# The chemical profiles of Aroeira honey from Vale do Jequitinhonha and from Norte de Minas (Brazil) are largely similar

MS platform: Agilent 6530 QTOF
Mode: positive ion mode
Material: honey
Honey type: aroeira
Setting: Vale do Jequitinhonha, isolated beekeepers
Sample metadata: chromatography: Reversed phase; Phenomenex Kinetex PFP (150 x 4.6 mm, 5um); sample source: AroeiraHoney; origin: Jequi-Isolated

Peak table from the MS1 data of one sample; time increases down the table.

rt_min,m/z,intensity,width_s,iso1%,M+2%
3.47,109.944,1.6e3,15,-,-
3.48,122.967,2.0e3,22,-,-
3.48,441.802,1.4e3,61,-,-
3.48,234.149,1.3e3,6,-,-
3.48,127.073,1.1e3,18,-,-
3.49,125.927,1.1e3,9,-,-
3.49,100.936,1.1e3,3,-,-
3.51,140.986,1.5e3,27,-,-
3.52,134.893,1.6e3,27,-,-
3.52,161.060,1.4e3,12,-,-
3.53,245.065,1.7e3,6,-,-
3.53,141.959,1.2e3,5,-,-
3.55,315.157,1.2e3,5,-,-
3.57,309.122,1.2e3,10,-,-
3.58,126.969,1.4e3,4,-,-
3.58,219.048,1.9e3,22,-,-
3.58,149.058,1.3e3,6,-,-
3.61,347.096,1.3e3,25,-,-
3.62,174.991,1.6e3,14,-,-
3.62,105.033,1.1e3,4,-,-
3.63,226.074,1.1e3,5,-,-
3.63,382.148,1.5e3,81,-,-
3.63,219.016,1.1e3,6,-,-
3.65,124.992,1.2e3,4,-,-
3.68,238.073,2.3e3,8,-,-
3.68,114.066,1.7e3,5,-,-
3.68,234.149,1.5e3,11,-,-
3.69,100.933,2.1e3,6,-,-
3.69,110.070,1.9e3,27,-,-
3.69,243.941,1.2e3,4,-,-
3.69,207.031,1.1e3,3,-,-
3.69,137.046,2.6e3,9,-,-
3.69,391.285,2.1e3,47,-,-
3.69,134.060,1.8e3,6,-,-
3.70,393.298,2.0e3,21,-,-
3.70,256.083,1.9e3,9,-,-
3.71,130.050,4.7e3,8,-,-
3.71,274.093,1.2e3,11,-,-
3.72,138.053,1.1e3,14,-,-
3.73,149.062,1.2e3,7,-,-
3.74,207.033,1.1e3,10,-,-
3.74,140.955,1.6e3,4,-,-
3.74,297.243,1.2e3,3,-,-
3.74,231.085,1.1e3,9,-,-
3.75,193.930,1.5e3,31,-,-
3.75,161.060,1.4e3,15,-,-
3.76,216.123,1.1e3,10,-,-
3.78,114.066,1.3e3,11,-,-
3.78,142.948,1.1e3,27,-,-
3.79,145.008,1.4e3,5,-,-
3.79,116.071,3.0e3,10,-,-
3.79,112.955,1.6e3,9,-,-
3.80,121.031,1.9e3,5,-,-
3.82,276.146,1.1e3,9,-,-
3.83,116.931,1.5e3,8,-,-
3.83,149.058,1.4e3,11,-,-
3.83,174.968,1.1e3,8,-,-
3.84,219.046,1.6e3,8,-,-
3.84,315.158,1.3e3,19,-,-
3.84,445.796,1.2e3,21,-,-
3.84,105.034,1.1e3,3,-,-
3.87,157.011,1.3e3,4,-,-
3.88,234.147,1.2e3,5,-,-
3.89,339.128,4.2e3,20,22,-
3.89,414.270,1.7e3,79,-,-
3.89,152.982,1.6e3,34,-,-
3.89,270.965,1.1e3,6,-,-
3.89,254.995,1.1e3,23,-,-
3.90,180.975,1.2e3,8,-,-
3.90,275.110,3.7e3,11,17,-
3.90,140.985,1.3e3,6,-,-
3.91,315.155,1.1e3,3,-,-
3.92,113.035,4.4e3,10,-,-
3.92,244.941,1.8e3,19,-,-
3.93,100.957,1.5e3,28,-,-
3.93,167.996,1.4e3,6,-,-
3.93,122.056,1.3e3,6,-,-
3.93,150.982,1.1e3,9,-,-
3.94,267.060,1.4e3,4,-,-
3.94,193.928,1.4e3,4,-,-
3.95,381.145,4.8e3,187,-,-
3.96,216.125,1.4e3,10,-,-
3.96,175.920,1.4e3,21,-,-
3.96,122.966,1.8e3,32,-,-
3.96,167.033,1.3e3,17,-,-
3.97,141.003,1.8e3,23,-,-
3.97,111.046,1.2e3,15,-,-
3.97,382.146,1.1e3,5,-,-
3.98,121.029,2.4e3,53,-,-
3.98,241.945,2.1e3,100,-,-
4.01,137.046,2.7e3,8,-,-
4.01,122.965,1.4e3,6,-,-
4.01,140.985,1.2e3,9,-,-
4.01,218.142,1.2e3,5,-,-
4.03,128.073,1.2e3,8,-,-
4.04,109.029,1.4e3,31,-,-
4.05,391.288,1.4e3,4,-,-
4.05,126.969,1.2e3,24,-,-
4.05,125.022,1.2e3,20,-,-
4.06,105.033,1.1e3,6,-,-
4.07,127.072,1.1e3,21,-,-
4.07,122.055,1.1e3,6,-,-
4.07,407.116,1.9e3,13,-,-
4.07,102.128,1.3e3,11,-,-
4.07,180.974,1.1e3,6,-,-
4.09,204.056,1.2e3,16,-,-
4.10,109.943,1.5e3,6,-,-
4.10,315.156,1.2e3,15,-,-
4.11,170.995,1.7e3,7,-,-
4.11,216.123,1.1e3,3,-,-
4.12,445.796,1.2e3,7,-,-
4.13,245.074,1.1e3,4,-,-
4.15,133.928,2.2e3,8,-,-
4.15,116.071,1.1e3,16,-,-
4.15,160.133,1.1e3,6,-,-
4.16,122.053,1.5e3,5,-,-
4.16,267.059,1.5e3,6,-,-
4.17,140.957,2.0e3,68,-,-
4.17,234.149,1.8e3,7,-,-
4.17,141.005,1.4e3,8,-,-
4.17,315.160,1.1e3,7,-,-
4.17,154.976,1.1e3,6,-,-
4.17,113.035,4.9e3,6,-,-
4.17,169.007,1.2e3,7,-,-
4.17,332.990,1.1e3,7,-,-
4.18,122.969,1.7e3,4,-,-
4.18,141.001,1.5e3,9,-,-
4.18,316.996,1.4e3,46,-,-
4.18,110.009,1.4e3,20,-,-
4.19,275.110,3.4e3,10,19,-
4.20,393.296,1.5e3,12,-,-
4.20,276.144,1.5e3,10,-,-
4.20,142.993,1.3e3,5,-,-
4.21,156.981,3.1e3,8,-,-
4.21,329.171,1.3e3,4,-,-
4.23,146.081,1.2e3,7,-,-
4.23,254.956,1.2e3,9,-,-
4.23,113.964,2.8e3,9,-,-
4.23,175.920,1.4e3,15,-,-
4.24,138.964,2.8e3,105,-,-
4.24,337.044,1.1e3,11,-,-
4.27,161.060,1.2e3,9,-,-
4.27,441.801,1.2e3,26,-,-
4.29,137.064,3.2e3,11,-,-
4.29,219.048,1.6e3,58,-,-
4.30,119.036,1.3e3,7,-,-
4.30,140.986,1.1e3,10,-,-
4.31,152.903,2.7e3,48,-,-
4.33,115.039,1.6e3,23,-,-
4.33,254.993,1.1e3,7,-,-
4.34,122.056,1.6e3,8,-,-
4.35,110.072,1.6e3,5,-,-
4.36,393.299,1.2e3,5,-,-
4.36,119.035,1.1e3,3,-,-
4.36,279.158,1.1e3,9,-,-
4.38,130.992,1.5e3,6,-,-
4.38,309.122,1.3e3,5,-,-
4.39,166.959,1.7e3,70,-,-
4.39,112.956,1.5e3,23,-,-
4.39,122.051,1.1e3,4,-,-
4.40,282.133,2.0e3,6,-,-
4.41,134.893,2.1e3,32,-,-
4.44,315.156,1.2e3,18,-,-
4.44,150.114,1.2e3,3,-,-
4.45,102.944,1.2e3,14,-,-
4.45,204.056,1.2e3,14,-,-
4.46,127.039,2.2e3,14,-,-
4.46,175.919,1.5e3,35,-,-
4.46,141.003,1.5e3,14,-,-
4.47,329.173,1.2e3,20,-,-
4.47,441.797,1.2e3,4,-,-
4.48,170.996,1.3e3,29,-,-
4.49,112.954,1.2e3,7,-,-
4.49,193.933,1.1e3,8,-,-
4.52,132.102,1.8e3,14,-,-
4.52,126.950,1.3e3,7,-,-
4.53,122.966,2.1e3,6,-,-
4.53,152.981,1.4e3,24,-,-
4.53,137.964,1.2e3,4,-,-
4.55,166.958,1.5e3,10,-,-
4.55,104.009,1.3e3,50,-,-
4.55,167.034,1.1e3,8,-,-
4.56,122.053,1.1e3,12,-,-
4.56,320.113,1.1e3,6,-,-
4.57,151.030,1.1e3,4,-,-
4.58,234.148,1.7e3,17,-,-
4.59,141.959,1.2e3,26,-,-
4.60,216.122,1.1e3,15,-,-
4.62,393.297,1.1e3,13,-,-
4.64,230.138,1.6e3,5,-,-
4.65,193.930,1.5e3,59,-,-
4.67,121.030,1.8e3,9,-,-
4.68,120.954,2.8e3,70,-,-
4.69,119.036,1.5e3,7,-,-
4.71,122.967,2.0e3,10,-,-
4.71,161.064,1.4e3,4,-,-
4.73,265.024,1.7e3,40,-,-
4.73,141.003,1.5e3,21,-,-
4.75,441.801,1.3e3,14,-,-
4.76,166.959,1.3e3,25,-,-
4.76,126.968,1.3e3,12,-,-
4.77,161.063,1.4e3,9,-,-
4.77,110.010,1.2e3,10,-,-
4.77,150.112,1.1e3,11,-,-
4.77,278.149,1.1e3,17,-,-
4.77,148.041,1.1e3,5,-,-
4.78,114.066,1.2e3,9,-,-
4.79,280.118,2.1e3,15,-,-
4.79,276.199,1.4e3,5,-,-
4.81,248.150,1.5e3,23,-,-
4.81,309.121,1.4e3,9,-,-
4.81,297.239,1.1e3,6,-,-
4.82,223.066,1.2e3,2,-,-
4.83,126.949,1.1e3,16,-,-
4.84,391.290,1.1e3,4,-,-
4.85,138.092,1.5e3,9,-,-
4.86,128.051,1.4e3,7,-,-
4.87,128.049,1.6e3,7,-,-
4.88,148.040,1.4e3,5,-,-
4.88,237.087,4.9e3,7,-,-
4.88,344.187,1.1e3,4,-,-
4.88,219.077,1.1e3,10,-,-
4.90,297.241,1.5e3,11,-,-
4.90,393.297,1.2e3,21,-,-
4.91,138.961,1.6e3,4,-,-
4.92,241.943,2.4e3,11,-,-
4.92,234.149,1.5e3,5,-,-
4.92,152.981,1.3e3,11,-,-
4.92,316.993,1.1e3,5,-,-
4.93,345.138,4.4e3,22,26,-
4.93,308.113,3.2e3,28,-,-
4.93,366.115,2.9e3,20,-,-
4.93,279.157,1.1e3,4,-,-
4.95,132.102,2.4e3,11,-,-
4.95,425.193,1.4e3,6,-,-
4.95,141.959,1.3e3,23,-,-
4.95,367.120,1.2e3,4,-,-
4.96,280.117,1.7e3,14,-,-
4.96,311.116,1.3e3,5,-,-
4.98,258.134,2.2e3,18,-,-
4.98,109.065,2.5e3,6,-,-
4.98,311.111,1.2e3,3,-,-
4.98,219.047,1.1e3,16,-,-
4.99,148.047,2.4e3,8,-,-
4.99,391.286,1.2e3,10,36,-
4.99,318.004,1.2e3,9,-,-
4.99,316.994,1.2e3,14,-,-
4.99,207.031,1.1e3,5,-,-
4.99,150.112,1.1e3,10,-,-
5.00,137.060,3.8e3,7,-,-
5.00,220.029,1.5e3,8,-,-
5.01,118.065,3.5e3,6,-,-
5.01,137.964,1.3e3,37,-,-
5.01,226.046,1.2e3,6,-,-
5.01,108.080,1.1e3,7,-,-
5.02,107.050,3.1e3,8,-,-
5.02,365.106,2.5e3,15,-,-
5.03,103.054,1.6e3,19,-,-
5.03,204.062,1.5e3,6,-,-
5.04,280.120,1.5e3,4,-,-
5.04,216.123,1.1e3,11,-,-
5.04,309.121,1.1e3,12,-,-
5.04,120.908,1.2e3,4,-,-
5.05,279.159,1.6e3,47,-,-
5.05,122.024,1.3e3,8,-,-
5.08,295.159,1.9e3,38,-,-
5.08,445.796,1.2e3,29,-,-
5.08,314.094,1.1e3,7,-,-
5.09,141.003,1.5e3,11,-,-
5.09,174.125,1.3e3,7,-,-
5.09,143.035,1.2e3,5,-,-
5.09,301.190,1.1e3,6,-,-
5.11,382.147,1.5e3,36,-,-
5.11,126.967,1.1e3,3,-,-
5.12,230.139,3.3e3,35,-,-
5.12,315.156,1.4e3,5,-,-
5.13,258.134,3.0e3,16,-,-
5.13,116.931,1.3e3,8,-,-
5.15,316.138,1.7e3,16,-,-
5.15,161.063,1.3e3,8,-,-
5.15,150.115,1.1e3,4,-,-
5.16,248.148,2.2e3,8,-,-
5.16,134.942,1.3e3,6,-,-
5.16,283.137,1.3e3,4,-,-
5.17,275.110,2.7e3,11,-,-
5.17,391.283,1.5e3,7,-,-
5.17,278.149,1.3e3,6,-,-
5.18,276.194,1.9e3,7,-,-
5.20,140.955,2.0e3,18,-,-
5.20,152.981,1.6e3,72,-,-
5.20,414.271,1.2e3,22,-,-
5.21,189.066,1.6e3,6,-,-
5.21,111.043,1.2e3,7,-,-
5.22,283.135,1.2e3,10,-,-
5.22,216.122,1.1e3,3,-,-
5.23,229.155,4.2e3,60,-,-
5.23,265.022,1.5e3,23,-,-
5.23,365.109,1.3e3,8,-,-
5.23,126.948,1.1e3,23,-,-
5.24,149.060,1.5e3,8,-,-
5.25,506.186,2.7e3,12,34,-
5.25,127.039,2.3e3,9,-,-
5.25,146.117,1.3e3,7,-,-
5.25,174.991,1.1e3,12,-,-
5.29,121.029,3.1e3,8,-,-
5.29,287.111,2.2e3,14,-,-
5.30,150.092,4.3e3,6,-,-
5.30,141.002,2.0e3,22,-,-
5.31,130.065,2.2e3,9,-,-
5.31,296.114,1.2e3,8,-,-
5.31,154.975,1.2e3,8,-,-
5.31,218.930,1.1e3,11,-,-
5.32,122.965,1.5e3,3,-,-
5.35,158.060,2.6e3,7,-,-
5.35,205.097,2.4e3,6,-,-
5.36,187.087,1.1e3,7,-,-
5.36,160.075,1.1e3,7,-,-
5.37,144.101,1.7e3,7,-,-
5.37,158.998,1.2e3,4,-,-
5.39,161.063,1.5e3,19,-,-
5.39,126.967,1.1e3,6,-,-
5.40,456.208,2.1e3,22,-,-
5.40,391.285,1.4e3,25,-,-
5.40,301.183,1.4e3,4,-,-
5.40,332.174,1.4e3,5,-,-
5.40,105.033,1.2e3,19,-,-
5.41,141.959,1.7e3,4,-,-
5.42,178.097,2.1e3,7,-,-
5.42,332.170,2.0e3,4,-,-
5.42,148.038,1.3e3,5,-,-
5.42,128.049,2.4e3,6,-,-
5.42,259.068,1.2e3,5,-,-
5.42,243.941,1.1e3,13,-,-
5.43,219.078,1.4e3,5,-,-
5.44,237.087,4.5e3,6,16,-
5.44,219.075,1.2e3,5,-,-
5.44,122.053,1.2e3,11,-,-
5.44,118.065,1.2e3,7,-,-
5.44,115.038,1.1e3,8,-,-
5.45,259.071,1.1e3,3,-,-
5.47,241.155,2.7e3,30,-,-
5.47,265.025,1.2e3,6,-,-
5.47,309.121,1.1e3,23,-,-
5.50,180.976,1.1e3,5,-,-
5.51,149.059,1.8e3,11,-,-
5.51,124.964,1.1e3,12,-,-
5.52,234.148,1.7e3,60,-,-
5.52,331.099,1.4e3,6,-,-
5.52,299.112,1.8e3,2,-,-
5.52,297.241,1.7e3,15,-,-
5.52,219.048,1.3e3,22,-,-
5.53,365.105,1.5e3,25,-,-
5.53,140.999,1.3e3,5,-,-
5.54,159.027,1.5e3,5,-,-
5.55,122.968,1.8e3,16,-,-
5.55,263.102,1.3e3,8,-,-
5.55,291.069,1.3e3,6,-,-
5.55,414.272,1.1e3,5,-,-
5.57,306.081,1.7e3,6,-,-
5.57,286.129,1.5e3,6,-,-
5.57,221.090,1.1e3,5,-,-
5.59,289.090,4.8e3,5,21,-
5.59,102.128,3.1e3,30,-,-
5.61,162.102,3.1e3,7,-,-
5.62,162.104,3.0e3,6,-,-
5.62,126.968,1.2e3,15,-,-
5.63,152.107,2.9e3,4,-,-
5.63,141.002,1.8e3,20,-,-
5.63,170.082,1.5e3,6,-,-
5.64,118.065,2.2e3,6,-,-
5.64,193.929,1.4e3,38,-,-
5.64,170.996,1.4e3,12,-,-
5.64,124.038,1.3e3,5,-,-
5.65,180.102,1.5e3,6,-,-
5.65,144.066,1.4e3,6,-,-
5.66,275.110,3.3e3,5,-,-
5.66,157.006,1.1e3,4,-,-
5.66,223.101,1.1e3,3,-,-
5.67,339.155,2.3e3,7,36,-
5.67,229.153,2.2e3,4,-,-
5.67,222.112,1.1e3,7,-,-
5.69,112.955,1.8e3,65,-,-
5.69,128.049,1.2e3,4,-,-
5.70,229.057,3.2e3,5,-,-
5.70,320.113,2.9e3,7,29,-
5.71,207.112,1.4e3,5,-,-
5.72,130.065,2.1e3,7,-,-
5.72,122.967,1.8e3,46,-,-
5.72,303.144,1.1e3,6,-,-
5.72,236.147,1.1e3,3,-,-
5.73,140.955,1.5e3,5,-,-
5.73,175.085,1.3e3,6,-,-
5.74,231.077,3.7e3,6,19,-
5.74,329.173,1.6e3,32,-,-
5.74,149.059,1.6e3,7,-,-
5.74,203.080,1.3e3,4,-,-
5.76,430.154,1.5e3,6,-,-
5.77,265.022,1.6e3,22,-,-
5.77,174.992,1.4e3,4,-,-
5.77,124.040,1.3e3,22,-,-
